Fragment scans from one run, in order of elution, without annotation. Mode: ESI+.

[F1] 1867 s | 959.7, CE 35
> 371.5, 100
> 479.1, 36

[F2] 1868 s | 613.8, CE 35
> 443.4, 22
> 594.9, 100

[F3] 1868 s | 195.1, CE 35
> 88.9, 19
> 133.0, 26
> 138.1, 100
> 138.9, 12
> 151.0, 15
> 153.9, 5
> 163.3, 10
> 177.2, 42

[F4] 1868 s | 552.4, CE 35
> 286.5, 55
> 506.0, 100
> 516.6, 55
> 532.5, 61

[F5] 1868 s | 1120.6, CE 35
> 470.8, 62
> 890.3, 100

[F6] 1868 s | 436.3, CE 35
> 150.2, 38
> 157.3, 22
> 279.7, 20
> 391.3, 37
> 392.1, 100
> 395.5, 8
> 414.7, 41
> 418.7, 26

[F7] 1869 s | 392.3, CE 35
> 149.1, 61
> 150.1, 98
> 252.3, 31
> 261.1, 15
> 280.1, 100
> 317.4, 26
> 349.9, 9
> 373.9, 80

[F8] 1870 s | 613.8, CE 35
> 174.9, 60
> 267.1, 31
> 487.2, 36
> 547.2, 19
> 568.1, 100
> 569.5, 18
> 596.2, 74

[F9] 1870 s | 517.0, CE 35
> 284.0, 100
> 499.5, 63

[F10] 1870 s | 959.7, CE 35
> 550.0, 100

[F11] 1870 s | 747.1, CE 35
> 728.2, 56
> 743.2, 100

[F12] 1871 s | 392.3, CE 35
> 149.0, 95
> 150.0, 55
> 167.1, 93
> 168.1, 12
> 260.8, 25
> 261.8, 35
> 279.2, 15
> 280.1, 100
> 320.3, 17
> 350.9, 28
> 360.7, 15
> 369.0, 15
> 375.1, 39

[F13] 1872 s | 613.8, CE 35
> 341.1, 83
> 352.5, 97
> 393.8, 87
> 530.6, 25
> 570.9, 95
> 582.0, 51
> 593.0, 100
> 594.8, 65
> 596.0, 36

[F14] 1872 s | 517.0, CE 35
> 236.9, 14
> 398.6, 22
> 399.4, 92
> 455.2, 58
> 491.6, 52
> 498.9, 99
> 509.3, 100

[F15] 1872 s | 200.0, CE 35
> 159.0, 100
> 176.9, 5

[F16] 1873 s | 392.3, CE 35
> 149.1, 49
> 149.8, 72
> 154.2, 20
> 220.2, 12
> 252.2, 7
> 260.7, 31
> 261.5, 30
> 278.9, 100
> 279.8, 86
> 311.2, 8
> 314.8, 27
> 351.0, 11
> 363.1, 51
> 375.1, 31

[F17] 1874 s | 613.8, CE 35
> 283.1, 26
> 401.5, 40
> 533.7, 100
> 588.9, 65
> 595.7, 73

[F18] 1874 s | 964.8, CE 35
> 908.1, 100

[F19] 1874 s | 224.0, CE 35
> 164.9, 6
> 178.1, 4
> 179.0, 11
> 183.0, 100
> 206.1, 5
> 207.1, 57

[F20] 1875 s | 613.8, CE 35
> 261.0, 53
> 412.0, 100

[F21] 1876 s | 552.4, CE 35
> 215.0, 58
> 341.2, 83
> 349.1, 100
> 514.1, 37
> 535.4, 60

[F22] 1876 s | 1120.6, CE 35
> 778.3, 100
> 879.2, 37
> 1100.9, 31

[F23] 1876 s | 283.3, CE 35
> 94.9, 5
> 108.9, 6
> 121.1, 8
> 133.2, 9
> 165.3, 7
> 177.1, 10
> 191.4, 6
> 194.8, 12
> 219.5, 8
> 239.3, 5
> 241.6, 16
> 247.2, 18
> 265.1, 100

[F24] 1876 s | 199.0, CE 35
> 82.9, 34
> 83.9, 25
> 92.9, 16
> 96.4, 42
> 97.0, 25
> 107.0, 42
> 111.0, 47
> 121.0, 33
> 128.2, 14
> 135.0, 17
> 142.4, 15
> 157.0, 20
> 158.0, 77
> 181.0, 100

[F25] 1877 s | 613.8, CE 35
> 256.9, 47
> 266.1, 14
> 397.1, 23
> 567.6, 58
> 590.5, 100
> 595.8, 10

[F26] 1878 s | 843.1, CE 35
> 531.2, 100

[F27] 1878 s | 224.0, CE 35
> 165.8, 10
> 177.8, 11
> 183.0, 100
> 207.0, 11

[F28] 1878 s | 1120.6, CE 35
> 773.7, 100

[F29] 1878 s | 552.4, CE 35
> 506.1, 36
> 534.1, 100

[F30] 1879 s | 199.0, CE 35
> 68.9, 14
> 74.1, 15
> 79.0, 22
> 83.0, 58
> 86.3, 13
> 96.2, 16
> 97.0, 31
> 100.1, 15
> 111.0, 17
> 129.1, 21
> 136.9, 15
> 157.9, 100
> 180.3, 17
> 181.3, 53

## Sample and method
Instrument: LTQ-FT (Thermo Fisher Scientific)
Sample: blank injection
Dataset: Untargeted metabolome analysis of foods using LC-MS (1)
